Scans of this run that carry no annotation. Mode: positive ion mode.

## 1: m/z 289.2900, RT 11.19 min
-----
88.116 (2209)
89.082 (218)
102.131 (1127)
106.120 (5473)
107.116 (549)
226.260 (162)
244.301 (693)
270.336 (9999)
-----

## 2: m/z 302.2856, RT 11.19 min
-----
103.079 (775)
104.110 (2032)
131.116 (1269)
132.099 (5458)
158.152 (748)
173.111 (926)
176.126 (509)
183.129 (1390)
201.133 (6821)
202.145 (2832)
207.198 (455)
228.273 (569)
246.281 (1121)
285.273 (9999)
-----

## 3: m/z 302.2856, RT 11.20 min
-----
103.102 (778)
104.083 (2261)
131.151 (1490)
132.143 (6259)
150.132 (513)
158.159 (915)
173.201 (1040)
176.160 (720)
183.135 (1797)
201.159 (7475)
202.166 (3398)
228.209 (747)
246.293 (1283)
285.294 (9999)
-----

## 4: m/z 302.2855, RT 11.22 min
-----
103.115 (925)
104.128 (2391)
131.117 (1594)
132.126 (7070)
158.191 (1113)
173.170 (1357)
176.183 (768)
183.190 (1739)
201.161 (8149)
202.154 (3352)
207.154 (640)
228.223 (760)
246.292 (1388)
285.227 (9999)
-----

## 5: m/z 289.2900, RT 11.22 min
-----
88.117 (4209)
89.125 (312)
106.141 (9999)
107.111 (823)
244.309 (1579)
245.283 (285)
271.329 (5088)
272.025 (157)
-----

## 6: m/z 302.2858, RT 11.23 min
-----
103.062 (1086)
104.076 (2844)
131.105 (1738)
132.097 (7665)
150.100 (732)
158.159 (1079)
173.115 (1116)
176.126 (890)
183.119 (2203)
201.128 (9159)
202.120 (4289)
228.195 (834)
246.276 (1564)
285.233 (9999)
-----

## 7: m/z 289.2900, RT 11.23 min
-----
89.110 (815)
90.082 (298)
107.131 (1925)
215.210 (280)
245.241 (720)
257.104 (174)
259.200 (186)
261.223 (139)
271.341 (9999)
-----

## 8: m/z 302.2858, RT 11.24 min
-----
103.121 (1219)
104.100 (3032)
131.113 (2074)
132.108 (8432)
150.120 (690)
158.171 (1161)
173.144 (1096)
176.184 (835)
183.155 (2308)
201.165 (9999)
202.152 (4345)
228.258 (929)
246.281 (1771)
285.281 (9638)
-----

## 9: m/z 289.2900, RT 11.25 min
-----
89.108 (149)
106.142 (9999)
107.125 (275)
-----

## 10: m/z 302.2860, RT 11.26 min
-----
103.084 (1177)
104.067 (2854)
131.090 (1975)
132.095 (8471)
150.089 (728)
158.121 (1226)
173.135 (1265)
176.158 (773)
183.148 (2438)
201.148 (9999)
202.146 (4328)
228.239 (948)
246.292 (1670)
285.213 (7695)
-----

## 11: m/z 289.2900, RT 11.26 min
-----
89.081 (251)
102.134 (3059)
106.128 (9999)
107.094 (416)
245.302 (177)
-----

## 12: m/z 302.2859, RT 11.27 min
-----
103.116 (1354)
104.090 (3159)
131.130 (2109)
132.103 (8993)
155.137 (597)
158.174 (1296)
173.136 (1345)
176.140 (1024)
183.146 (2220)
201.143 (9999)
202.147 (4294)
228.215 (811)
246.251 (1972)
285.244 (7753)
-----

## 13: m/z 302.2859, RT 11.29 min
-----
103.138 (1213)
104.127 (3022)
131.169 (2257)
141.166 (446)
150.146 (710)
173.166 (1318)
176.170 (990)
183.188 (2313)
201.179 (9999)
202.189 (4101)
220.221 (459)
228.260 (969)
246.310 (1595)
285.295 (6650)
-----

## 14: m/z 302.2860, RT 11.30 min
-----
103.096 (1184)
104.111 (3161)
131.133 (2226)
132.128 (8852)
150.129 (644)
158.179 (1251)
173.150 (1614)
176.160 (972)
183.152 (2282)
201.179 (9999)
202.169 (4414)
228.254 (971)
246.276 (1634)
285.279 (5986)
-----

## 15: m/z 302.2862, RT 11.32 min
-----
103.116 (1205)
104.108 (3149)
131.116 (2203)
132.102 (8969)
150.114 (622)
158.138 (1282)
173.156 (1251)
176.164 (997)
183.146 (2292)
201.158 (9999)
202.155 (4299)
228.223 (971)
246.299 (1662)
285.261 (4887)
-----

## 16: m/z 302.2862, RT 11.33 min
-----
103.131 (1426)
104.120 (3613)
131.154 (2445)
132.125 (9999)
150.173 (877)
155.146 (617)
158.162 (1308)
173.166 (1429)
176.155 (1163)
183.159 (2239)
201.207 (9716)
202.170 (4714)
246.309 (1936)
285.270 (4460)
-----

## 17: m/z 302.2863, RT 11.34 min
-----
103.118 (1490)
104.107 (3540)
131.133 (2624)
132.103 (9999)
150.189 (843)
158.164 (1437)
173.131 (1279)
176.141 (1085)
183.163 (1921)
201.148 (9081)
202.148 (4245)
228.244 (853)
246.305 (1846)
285.259 (3442)
-----

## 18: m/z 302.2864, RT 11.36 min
-----
103.131 (1350)
104.111 (3444)
131.131 (2619)
132.115 (9999)
150.132 (806)
158.156 (1462)
173.150 (1124)
176.170 (1173)
183.170 (1706)
201.179 (8466)
202.154 (3984)
228.229 (663)
246.303 (1460)
285.273 (1824)
-----

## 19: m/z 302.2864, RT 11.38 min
-----
103.119 (1511)
104.087 (3376)
131.124 (2549)
132.142 (9999)
150.115 (704)
158.158 (1609)
173.154 (1107)
176.169 (1153)
183.187 (1744)
201.171 (7602)
202.153 (3291)
228.250 (830)
246.283 (1277)
285.257 (1382)
-----

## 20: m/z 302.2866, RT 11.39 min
-----
103.096 (1415)
104.104 (3552)
131.135 (2734)
132.095 (9999)
150.119 (862)
158.144 (1584)
173.143 (953)
176.161 (1138)
183.137 (1577)
201.155 (7909)
202.160 (3557)
246.267 (1359)
284.344 (1257)
285.263 (853)
-----

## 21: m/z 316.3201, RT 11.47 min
-----
102.142 (2329)
106.096 (9999)
146.096 (798)
158.086 (480)
215.254 (351)
216.235 (376)
228.203 (324)
254.252 (505)
257.274 (223)
271.247 (573)
272.332 (2522)
273.253 (260)
284.194 (446)
299.373 (1920)
-----

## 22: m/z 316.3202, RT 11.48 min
-----
106.142 (9999)
118.144 (399)
134.145 (238)
146.140 (1660)
216.269 (875)
254.301 (832)
270.240 (342)
271.218 (1410)
273.223 (655)
284.193 (640)
285.213 (432)
287.192 (310)
288.163 (343)
289.217 (367)
-----

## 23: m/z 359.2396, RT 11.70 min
-----
167.156 (623)
185.178 (2597)
271.187 (460)
274.985 (601)
285.099 (509)
295.338 (460)
299.051 (9999)
303.171 (939)
312.318 (533)
313.178 (1695)
315.171 (1257)
327.230 (3280)
341.335 (7167)
342.212 (476)
-----

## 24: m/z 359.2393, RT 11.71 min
-----
167.176 (623)
185.131 (2376)
269.325 (1025)
298.995 (9999)
303.329 (941)
309.216 (687)
313.351 (872)
314.311 (531)
315.338 (1509)
327.295 (4288)
329.257 (1291)
340.401 (3319)
341.315 (7070)
341.996 (583)
-----

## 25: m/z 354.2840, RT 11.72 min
-----
103.093 (9999)
163.152 (139)
175.060 (7836)
322.256 (104)
335.290 (148)
337.172 (2355)
-----

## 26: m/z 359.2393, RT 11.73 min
-----
167.122 (826)
185.096 (2642)
285.311 (747)
299.080 (9999)
303.350 (631)
309.257 (536)
313.336 (1047)
315.384 (1038)
323.312 (325)
327.206 (3794)
329.261 (409)
341.386 (5390)
344.259 (337)
345.331 (373)
-----

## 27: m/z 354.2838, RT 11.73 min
-----
103.104 (9999)
119.085 (210)
163.153 (131)
175.098 (8056)
337.354 (1940)
-----

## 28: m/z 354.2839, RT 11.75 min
-----
103.097 (9999)
119.067 (142)
163.158 (156)
175.100 (8368)
308.273 (111)
322.222 (107)
337.169 (2522)
-----

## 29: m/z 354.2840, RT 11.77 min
-----
103.127 (9999)
163.112 (136)
175.100 (8017)
309.263 (105)
322.298 (105)
335.172 (147)
337.326 (1887)
-----

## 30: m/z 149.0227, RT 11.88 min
-----
85.039 (413)
88.098 (157)
93.067 (1573)
105.079 (754)
107.146 (1504)
116.979 (9369)
118.948 (2639)
120.060 (214)
121.063 (9999)
128.953 (227)
131.098 (1174)
132.118 (153)
133.128 (204)
144.905 (267)
-----

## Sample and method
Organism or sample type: Homo sapiens
MS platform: LTQ Orbitrap Velos (Thermo Scientific)
Study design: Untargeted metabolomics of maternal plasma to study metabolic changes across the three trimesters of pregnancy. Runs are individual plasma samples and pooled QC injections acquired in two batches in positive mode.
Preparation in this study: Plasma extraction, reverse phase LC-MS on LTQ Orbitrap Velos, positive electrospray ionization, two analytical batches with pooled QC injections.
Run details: material: maternal plasma
Study: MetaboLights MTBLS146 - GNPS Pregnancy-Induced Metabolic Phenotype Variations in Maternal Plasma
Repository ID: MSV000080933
